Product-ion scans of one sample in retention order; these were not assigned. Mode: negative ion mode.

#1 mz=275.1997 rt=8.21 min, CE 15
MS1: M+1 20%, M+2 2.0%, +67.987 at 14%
(88.9163 16) (96.9615 97) (114.9181 29) (116.0572 25) (123.0472 71) (138.9105 20) (162.9068 26) (165.0020 43) (189.1624 24) (193.0558 32) (196.9034 31) (212.9814 19) (213.8521 24) (232.0763 16) (234.8353 21) (235.1302 36) (260.0870 21) (260.9029 100).

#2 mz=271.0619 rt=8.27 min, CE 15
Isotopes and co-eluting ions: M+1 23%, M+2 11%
(108.9399 68) (152.9980 90) (164.1451 61) (178.8839 90) (225.2225 100) (227.0722 71) (253.2148 68).

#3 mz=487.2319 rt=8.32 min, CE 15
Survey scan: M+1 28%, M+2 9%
(77.9210 1) (95.8894 1) (96.9601 10) (116.9290 1) (154.0557 1) (259.1230 1) (288.0809 1) (297.1981 1) (366.7491 1) (367.1262 1) (442.1011 1) (487.2314 100).

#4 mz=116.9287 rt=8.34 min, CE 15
(69.0341 10) (71.0597 8) (93.8612 6) (99.9267 100) (100.9239 25) (101.9215 6) (116.9283 40).

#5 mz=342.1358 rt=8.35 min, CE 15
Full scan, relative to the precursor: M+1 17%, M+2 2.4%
(79.9573 5) (99.0820 1) (106.9804 2) (124.0095 8) (127.9282 2) (185.0087 2) (191.1439 6) (197.0603 2) (199.1120 2) (204.1437 1) (206.8991 1) (219.8726 1) (221.1182 1) (234.1519 2) (247.0990 2) (259.8487 1) (260.2910 1) (277.2167 1) (285.0664 4) (287.0620 2) (296.2287 2) (300.0866 1) (304.3584 1) (315.2499 3) (318.7381 1) (330.6541 2) (334.7157 2) (342.1349 100).

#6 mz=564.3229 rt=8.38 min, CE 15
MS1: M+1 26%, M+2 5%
(97.8706 11) (102.1370 4) (221.2471 5) (224.0690 4) (279.2322 100) (280.2342 30) (281.1176 4) (303.6768 4) (338.8057 6) (348.3030 4) (458.9161 8) (494.4233 4) (496.8055 6) (504.3033 38) (505.2982 8) (505.3080 13) (506.3011 4) (509.4804 5) (518.3690 4).

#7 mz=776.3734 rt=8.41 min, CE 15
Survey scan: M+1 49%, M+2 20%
(75.0079 10) (97.0112 14) (116.9295 14) (117.0188 12) (146.9638 9) (188.9248 9) (295.2282 28) (296.2303 12) (297.1498 11) (366.9965 10) (386.7187 8) (409.2343 8) (427.0796 19) (466.2868 9) (468.1562 13) (472.2118 8) (476.2659 13) (615.3361 10) (615.3495 47) (616.3490 14) (631.3303 9) (632.3704 8) (657.3575 100) (658.3550 16) (658.3649 8) (666.3423 8) (716.3616 7) (733.2927 7).

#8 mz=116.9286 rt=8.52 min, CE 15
(54.9913 5) (56.0569 6) (62.9662 5) (70.8904 14) (74.9702 6) (76.0406 7) (78.0362 7) (83.0484 7) (92.9497 6) (93.0910 7) (95.1077 6) (96.9684 12) (99.9269 100) (110.0152 7) (111.9037 9) (116.9298 51).

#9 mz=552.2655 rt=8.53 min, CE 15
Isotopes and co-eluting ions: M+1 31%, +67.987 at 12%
(152.9950 15) (178.8807 6) (182.0557 5) (224.0681 15) (228.0081 5) (238.8322 8) (253.1480 6) (267.2327 100) (268.2336 27) (269.0426 5) (283.2404 6) (284.2663 5) (297.0384 5) (303.0295 7) (305.0468 8) (311.1667 6) (322.0427 5) (326.9814 6) (329.2481 6) (383.1000 5) (403.1375 5) (409.1790 5) (411.6508 5) (425.9712 5) (475.1464 6) (492.3036 48) (493.3036 8) (495.3116 12).

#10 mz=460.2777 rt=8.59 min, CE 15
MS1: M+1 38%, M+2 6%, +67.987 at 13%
(96.9591 14) (113.0288 37) (123.0808 25) (123.8509 14) (143.0639 22) (150.9179 14) (161.0238 17) (161.8988 27) (167.9436 14) (171.8573 44) (242.0873 14) (249.1133 25) (260.8564 18) (262.7529 20) (263.2373 23) (266.8800 16) (281.8394 33) (298.0468 20) (299.1068 15) (311.1653 22) (318.7454 14) (323.2456 14) (342.0561 22) (357.8370 15) (379.1182 17) (384.7107 20) (406.6641 31) (460.2794 100).

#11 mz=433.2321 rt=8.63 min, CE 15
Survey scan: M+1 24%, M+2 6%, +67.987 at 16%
(78.9591 25) (147.0456 5) (150.9795 5) (152.9958 100) (255.2291 6) (310.9946 5) (363.1714 6) (365.1926 5) (433.2309 9).

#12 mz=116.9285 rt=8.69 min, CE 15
(92.0280 10) (99.9255 84) (100.1073 20) (100.9253 20) (101.9244 15) (116.9281 100).

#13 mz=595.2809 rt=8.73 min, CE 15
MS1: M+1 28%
(78.9581 8) (152.9958 26) (241.0109 28) (279.2307 84) (280.2344 23) (281.2440 17) (315.0462 7) (415.2218 5) (595.2797 100).

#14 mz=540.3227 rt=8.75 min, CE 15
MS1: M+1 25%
(112.0002 8) (168.0410 10) (181.9268 8) (218.0479 10) (255.2311 100) (256.2332 27) (263.8335 15) (268.0366 14) (270.9833 15) (289.0550 10) (292.1312 13) (298.7925 9) (299.2528 13) (314.1029 9) (346.2292 18) (357.1786 10) (366.9794 10) (371.2002 10) (397.1289 12) (426.2013 11) (456.2299 9) (459.1005 22) (469.3483 16) (479.3297 10) (480.3043 65) (481.3089 17) (497.2655 13) (502.1324 11).

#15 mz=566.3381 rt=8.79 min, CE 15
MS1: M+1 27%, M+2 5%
(224.0676 5) (281.2461 100) (282.2494 22) (506.3179 70) (507.3206 22) (508.3233 4).

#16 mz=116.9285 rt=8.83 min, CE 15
(99.9269 80) (100.9225 12) (101.1345 26) (101.9254 10) (116.9274 100).

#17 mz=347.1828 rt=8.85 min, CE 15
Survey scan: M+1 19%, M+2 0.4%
(99.9265 14) (107.0491 7) (109.0665 5) (111.0446 14) (116.9283 50) (163.0397 9) (163.0757 9) (165.0554 13) (181.0499 100) (182.0581 44) (183.0613 7) (195.0632 5) (198.7941 6) (207.1389 24) (208.1371 6) (209.0437 34) (233.1170 51) (234.1242 21) (243.1021 10) (251.1269 43) (252.1347 7) (269.0428 18) (278.1158 10) (301.1550 8) (303.1932 10) (329.1750 20) (331.0960 6) (347.1830 26).

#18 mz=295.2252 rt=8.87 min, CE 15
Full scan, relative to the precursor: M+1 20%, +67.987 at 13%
(99.9236 27) (109.0168 19) (116.9263 25) (147.1154 14) (155.0381 28) (156.8930 40) (157.1242 41) (167.0712 35) (183.0114 59) (183.0436 12) (183.1401 44) (194.9914 38) (195.1742 21) (211.0370 35) (233.1919 26) (233.8271 43) (251.2329 32) (251.2386 30) (253.2520 54) (269.1024 17) (271.2238 25) (276.8629 14) (277.2195 14) (278.2155 24) (282.0159 66) (295.2250 100).

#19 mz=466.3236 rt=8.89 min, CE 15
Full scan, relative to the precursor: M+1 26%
(112.9859 12) (128.0365 27) (149.9870 18) (151.9836 16) (178.0964 23) (204.1052 15) (212.1290 21) (218.1178 26) (246.9919 19) (248.9575 26) (253.2148 14) (258.1233 13) (262.9070 18) (265.1449 17) (269.2473 33) (277.1747 14) (278.1147 14) (284.2668 16) (291.0155 31) (311.1630 80) (348.1859 19) (350.7371 21) (355.1858 19) (364.2351 11) (377.2403 11) (381.0000 29) (401.1895 14) (466.3248 100).

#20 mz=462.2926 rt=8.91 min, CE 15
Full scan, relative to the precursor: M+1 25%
(78.9586 10) (122.0022 3) (137.0015 2) (140.0129 10) (142.8165 1) (152.9953 4) (180.8859 1) (186.0589 1) (196.0373 33) (197.0387 1) (265.2513 15) (266.2557 8) (279.2351 2) (342.9698 2) (401.2379 4) (401.2451 4) (451.1071 2) (462.2930 100).

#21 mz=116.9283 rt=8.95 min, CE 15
(79.9362 14) (99.9236 44) (99.9282 93) (116.9278 100).

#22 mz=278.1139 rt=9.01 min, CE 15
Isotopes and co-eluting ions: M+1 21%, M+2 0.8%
(92.0258 20) (92.0518 16) (96.9607 52) (100.9241 20) (102.9478 24) (120.0423 36) (140.1034 34) (165.0560 43) (166.0583 34) (166.0668 18) (190.0508 20) (196.9039 16) (198.8775 26) (207.0663 73) (207.0712 20) (214.9116 16) (236.0966 32) (278.1119 100) (278.1179 49).

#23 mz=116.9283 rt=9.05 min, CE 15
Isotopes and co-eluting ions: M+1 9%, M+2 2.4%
(50.0331 26) (53.0525 17) (55.9556 10) (73.0382 9) (76.8893 10) (82.9805 14) (83.9831 9) (86.0127 7) (88.9650 9) (92.1155 7) (98.9607 8) (99.9261 100) (100.1159 19) (100.8691 10) (100.9265 7) (101.9309 14) (103.8523 7) (108.9927 9) (116.9275 75).

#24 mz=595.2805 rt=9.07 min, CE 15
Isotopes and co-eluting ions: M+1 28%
(78.9582 5) (133.9703 4) (150.9789 3) (152.9960 22) (200.9858 3) (206.8946 3) (223.0007 4) (241.0092 15) (242.0114 4) (279.2305 76) (280.2332 5) (281.2388 10) (282.2497 3) (308.9130 3) (311.7242 6) (315.0443 28) (370.0173 4) (399.0382 3) (415.2219 7) (425.7216 5) (464.3482 3) (493.2514 4) (501.1281 4) (529.2700 4) (595.2803 100).

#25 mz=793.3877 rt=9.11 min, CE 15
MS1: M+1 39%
(102.9546 6) (112.9863 8) (118.0212 7) (231.1750 7) (237.8533 8) (251.2003 9) (274.8852 7) (311.2394 6) (311.2960 5) (437.3423 7) (454.3371 7) (510.3620 6) (604.4175 7) (612.0463 6) (631.3758 69) (632.3803 19) (633.3755 6) (641.0284 8) (655.0982 8) (673.3542 10) (673.3830 100) (674.3892 53) (675.3851 20) (686.4603 6) (696.1428 5) (740.8602 7) (765.8959 9) (793.3869 77).

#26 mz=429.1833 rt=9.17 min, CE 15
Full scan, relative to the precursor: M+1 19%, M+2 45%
(125.0587 9) (125.0620 12) (143.8963 9) (160.9001 12) (177.0188 10) (195.0668 13) (196.0736 23) (245.0787 14) (247.1323 14) (259.0963 36) (259.1310 14) (261.0742 12) (265.1444 26) (287.1275 19) (292.1299 15) (293.1344 12) (301.1411 63) (302.1477 22) (305.1358 30) (309.0249 16) (317.1366 100) (318.1397 36) (343.1861 34) (344.1896 21) (345.1651 13) (360.1882 26) (361.1973 87) (362.2022 11).

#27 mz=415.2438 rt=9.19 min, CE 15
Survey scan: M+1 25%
(81.0346 1) (111.0456 3) (148.0891 2) (149.0970 2) (209.1527 2) (210.1600 1) (219.1733 2) (231.0655 1) (232.0730 2) (275.1264 1) (277.2142 2) (287.1273 1) (289.1439 1) (305.1369 2) (341.1739 1) (345.2057 5) (346.2072 1) (415.2440 100).

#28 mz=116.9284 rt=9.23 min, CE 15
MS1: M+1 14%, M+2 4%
(99.9259 100) (99.9563 8) (116.9293 22).

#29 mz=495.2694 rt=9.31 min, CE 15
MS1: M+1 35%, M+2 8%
(78.9592 100) (101.9333 44) (102.9577 30) (123.0081 35) (124.0076 52) (125.0606 35) (138.9095 49) (143.0734 43) (162.0129 40) (172.9318 32) (198.9421 38) (215.9195 43) (219.1082 72) (237.8980 60) (247.9686 33) (253.0520 51) (265.1403 29) (276.0666 32) (298.0486 63) (299.1500 45) (324.1667 33) (359.2979 52) (406.2730 66) (413.2305 48) (414.2365 40) (416.0136 35) (427.2057 29) (467.3950 29).

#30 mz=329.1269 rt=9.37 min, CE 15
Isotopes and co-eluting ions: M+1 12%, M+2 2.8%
(85.0303 13) (96.9611 15) (100.9256 21) (101.9245 12) (102.9314 9) (102.9352 29) (106.9798 10) (124.0090 21) (135.0536 8) (145.0330 13) (147.0472 10) (198.9955 13) (204.9935 9) (205.0493 9) (206.0469 26) (239.1015 9) (253.0502 100) (255.1463 12) (257.1552 14) (265.1139 16) (265.1478 9) (274.0948 14) (291.1595 12) (295.2399 21) (295.2476 23) (296.9289 14) (313.2375 10) (329.1222 10).

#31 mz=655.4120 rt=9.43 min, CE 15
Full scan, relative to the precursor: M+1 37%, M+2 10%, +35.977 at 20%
(112.9889 65) (128.0338 32) (134.9657 22) (148.9504 31) (179.0773 29) (182.9775 30) (206.1642 26) (241.0913 25) (258.1579 34) (260.1713 34) (296.8086 27) (301.8123 25) (303.2267 60) (303.2360 46) (351.9409 29) (353.1347 29) (353.1410 45) (361.7959 61) (365.1813 38) (378.8846 27) (418.7495 46) (437.2500 49) (456.8047 32) (561.9014 27) (613.2978 27) (653.2508 25) (655.4040 100) (655.4183 42).

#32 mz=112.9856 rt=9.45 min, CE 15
(52.5925 6) (59.2642 5) (99.9268 100).

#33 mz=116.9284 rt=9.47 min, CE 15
(59.8919 5) (88.9727 5) (99.9262 100) (100.0607 7) (100.9253 12) (101.1293 7) (101.8827 4) (101.9267 6) (112.0428 5) (116.9291 26).

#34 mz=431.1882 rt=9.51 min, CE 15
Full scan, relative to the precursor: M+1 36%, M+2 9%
(143.8969 7) (144.9057 20) (145.9045 3) (152.9953 6) (159.8921 17) (160.9011 26) (161.9083 12) (162.9184 11) (177.9018 7) (187.9240 15) (192.9240 3) (201.9381 7) (228.9843 3) (230.9713 3) (258.0028 13) (279.2320 16) (280.2400 4) (289.1432 3) (292.0995 4) (315.2690 3) (347.2149 4) (395.1632 4) (413.1782 13) (414.1808 5) (415.1830 3) (415.3125 3) (415.3199 5) (431.1887 100).

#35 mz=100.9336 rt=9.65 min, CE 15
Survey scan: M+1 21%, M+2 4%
(99.9261 100) (100.9274 30) (100.9317 86).

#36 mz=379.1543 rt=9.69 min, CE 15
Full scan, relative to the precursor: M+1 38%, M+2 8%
(85.9461 9) (95.0116 14) (98.9412 9) (99.9260 12) (100.9331 22) (101.9351 9) (116.9292 100) (117.9288 13) (124.0060 11) (127.8261 8) (128.9416 14) (161.1380 28) (169.0132 11) (178.9982 12) (183.0103 41) (215.0146 9) (238.8387 11) (239.0724 8) (267.0535 15) (295.0447 10) (299.0533 9) (311.1664 72) (312.1674 27) (313.1616 17) (342.1411 15) (361.1318 9) (361.1445 19) (379.1547 84).

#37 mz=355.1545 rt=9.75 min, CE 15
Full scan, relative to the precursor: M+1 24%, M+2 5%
(84.9385 5) (99.9258 13) (100.9332 8) (116.9283 73) (117.9287 10) (225.2203 3) (293.1552 6) (311.1655 21) (312.1674 7) (337.1446 4) (355.1548 100).

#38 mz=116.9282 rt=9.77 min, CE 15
(92.0264 23) (99.9259 100) (100.1400 8) (100.9247 21) (105.9586 5) (116.9262 32).

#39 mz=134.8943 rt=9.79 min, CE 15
(93.0465 6) (99.9248 89) (100.9255 16) (119.0445 10) (134.8935 100).

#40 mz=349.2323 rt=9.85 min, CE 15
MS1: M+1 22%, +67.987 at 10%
(85.0101 26) (92.0504 14) (116.9310 23) (123.0585 15) (129.0558 16) (151.0034 15) (153.0179 31) (156.0594 27) (165.0179 20) (181.0507 23) (183.1730 19) (193.1209 20) (211.1719 17) (216.9739 25) (218.0924 30) (238.9509 14) (239.1285 63) (252.9762 15) (269.0459 100) (270.0334 24) (270.0483 15) (281.2444 90) (281.7128 37) (282.2480 65) (302.0810 22) (305.2161 26) (333.2320 18) (349.2357 23).

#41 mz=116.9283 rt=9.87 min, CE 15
(51.0214 8) (76.0424 5) (77.8970 7) (80.9990 8) (81.9898 4) (85.9469 4) (93.0546 7) (98.9100 12) (99.9258 100) (99.9715 10) (100.0456 10) (100.1399 8) (100.9249 12) (109.9476 6) (110.9683 10) (116.9290 20).

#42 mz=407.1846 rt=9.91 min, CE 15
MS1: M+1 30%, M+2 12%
(99.9258 39) (100.1072 11) (116.9293 100) (136.9144 27) (138.9092 12) (144.9222 22) (153.9974 15) (166.0936 12) (180.8248 26) (186.9275 22) (188.9934 18) (206.8987 19) (210.9429 14) (227.1966 11) (238.8335 12) (245.1904 11) (288.0009 13) (295.1178 15) (298.0520 16) (300.9424 14) (304.0562 12) (346.1919 18) (347.1310 20) (348.1813 12) (365.1772 30) (389.1717 13) (393.7330 28) (407.1883 11).

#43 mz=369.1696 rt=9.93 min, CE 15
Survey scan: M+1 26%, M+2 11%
(95.0245 5) (99.9267 45) (100.9271 15) (100.9335 9) (102.9311 14) (102.9487 4) (116.9284 100) (117.9305 30) (175.8705 8) (184.0129 4) (185.0228 5) (185.9620 9) (211.0411 6) (216.9708 4) (217.9315 5) (227.9985 10) (237.2199 10) (253.1245 6) (255.2322 9) (256.1248 4) (268.0336 7) (307.1700 8) (311.1659 8) (311.1718 5) (321.1545 4) (325.1792 22) (345.2871 5) (369.1705 100).

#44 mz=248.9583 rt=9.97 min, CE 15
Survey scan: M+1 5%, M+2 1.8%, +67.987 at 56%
(71.0505 31) (111.0474 16) (121.0313 100) (135.9639 24) (142.0659 33) (144.0481 27) (153.0558 13) (156.0580 13) (164.0829 12) (176.9647 12) (183.0538 39) (191.0539 16) (191.9530 17) (192.0459 12) (217.9806 12).

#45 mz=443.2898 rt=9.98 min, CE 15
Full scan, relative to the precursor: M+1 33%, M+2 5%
(89.0253 5) (114.0304 5) (116.9311 4) (138.9126 7) (139.9133 4) (152.9924 4) (170.9479 4) (181.1629 5) (206.8963 16) (245.0799 5) (247.1733 3) (260.8464 4) (262.8307 5) (265.2527 3) (292.1584 6) (299.0988 4) (311.1613 5) (311.1681 13) (339.3471 9) (358.0428 5) (397.1063 7) (397.2673 4) (418.1811 5) (425.2799 6) (426.2755 13) (427.2519 13) (428.2582 11) (443.2925 100).

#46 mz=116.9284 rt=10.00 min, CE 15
(52.9972 13) (58.9087 36) (59.9354 25) (66.0895 18) (68.9808 9) (70.0322 17) (70.9455 10) (90.9610 9) (96.0266 13) (97.8659 8) (99.9257 100) (100.9243 39) (101.0540 9) (108.0592 11) (108.9106 9) (116.9282 55).

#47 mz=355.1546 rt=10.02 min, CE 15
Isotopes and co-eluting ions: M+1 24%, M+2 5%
(99.9253 48) (100.9330 16) (101.9288 7) (101.9330 7) (114.0274 16) (116.9273 62) (117.9279 28) (118.9291 9) (120.0533 8) (128.0360 13) (139.0430 10) (148.0869 7) (155.9512 8) (183.0113 15) (188.0728 10) (204.9737 7) (206.8950 7) (252.0254 9) (267.0502 10) (285.9862 9) (298.1352 7) (309.1515 7) (311.1622 10) (311.1672 19) (312.1648 10) (326.0701 9) (328.0660 13) (355.1548 100).

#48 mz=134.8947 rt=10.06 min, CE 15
(63.7007 14) (68.6135 16) (92.9033 23) (99.9261 55) (101.5134 14) (134.8943 100).

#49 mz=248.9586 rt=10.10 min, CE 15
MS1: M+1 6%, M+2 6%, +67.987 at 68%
(83.0515 49) (94.0277 47) (94.9392 38) (99.9247 30) (111.0464 100) (136.0156 45) (151.0404 40) (163.0047 47) (163.0410 66) (183.0229 68) (191.0359 57) (192.0742 49) (194.9739 30) (195.9431 51) (231.0439 49).

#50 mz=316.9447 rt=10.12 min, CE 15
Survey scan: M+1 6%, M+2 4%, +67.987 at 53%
(93.0350 100) (99.9258 48) (112.9852 27) (124.9332 40) (130.0434 28) (136.8913 37) (169.9529 28) (187.0657 35) (217.1278 37) (230.9985 37) (241.0827 37) (251.1093 38) (253.0932 28).

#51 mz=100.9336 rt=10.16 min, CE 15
(79.9722 35) (83.9300 36) (100.9324 100).

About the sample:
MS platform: Waters SYNAPT G2-S
